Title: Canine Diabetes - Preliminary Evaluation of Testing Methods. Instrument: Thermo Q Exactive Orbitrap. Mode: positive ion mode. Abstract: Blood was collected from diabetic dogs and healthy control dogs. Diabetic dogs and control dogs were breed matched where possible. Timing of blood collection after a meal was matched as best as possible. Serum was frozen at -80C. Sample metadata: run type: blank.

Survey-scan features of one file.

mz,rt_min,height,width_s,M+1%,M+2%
111.9868,12.67,6.6e4,4,-,-
268.2262,12.67,2.7e5,2,18,-
88.5089,12.67,1.2e5,7,-,-
290.2081,12.68,3.4e5,2,21,-
217.1037,12.68,1.6e5,2,26,-
70.0124,12.68,3.1e5,3,-,-
91.0084,12.68,2.4e5,9,-,-
89.0081,12.68,5.0e5,1,-,-
219.1376,12.69,9.5e4,2,-,-
299.2571,12.69,1.5e5,2,23,-
317.2674,12.70,1.1e5,2,-,-
82.0192,12.70,7.4e4,5,-,-
219.1948,12.70,1.9e5,3,18,-
111.0513,12.70,1.7e5,8,-,-
236.2212,12.70,1.6e5,3,-,-
110.9916,12.70,8.7e4,1,-,-
281.2466,12.70,6.9e4,3,-,-
92.5031,12.71,1.8e5,3,-,-
241.1776,12.71,7.2e4,3,-,-
112.0491,12.71,7.1e4,5,-,-
89.0081,12.71,5.0e5,1,-,-
186.1847,12.71,9.3e4,3,-,-
82.0221,12.72,2.8e5,6,-,-
92.5031,12.72,1.9e5,2,-,-
522.3543,12.72,8.5e4,12,37,-
89.0081,12.73,5.0e5,1,-,-
131.5520,12.73,8.9e4,6,-,-
526.2919,12.73,7.5e4,3,-,-
241.2155,12.73,7.1e4,2,-,-
70.0125,12.74,2.9e5,6,-,-
111.9856,12.74,6.7e4,4,-,-
503.2958,12.74,6.7e4,2,-,-
544.3387,12.74,4.8e5,5,33,-
91.0083,12.74,2.2e5,5,-,-
300.6327,12.74,7.5e4,4,-,-
502.2918,12.75,2.0e5,3,-,-
291.6459,12.75,1.1e5,5,-,-
88.5089,12.75,1.0e5,3,-,-
89.0081,12.75,4.6e5,2,-,-
286.3098,12.75,7.3e4,3,-,-
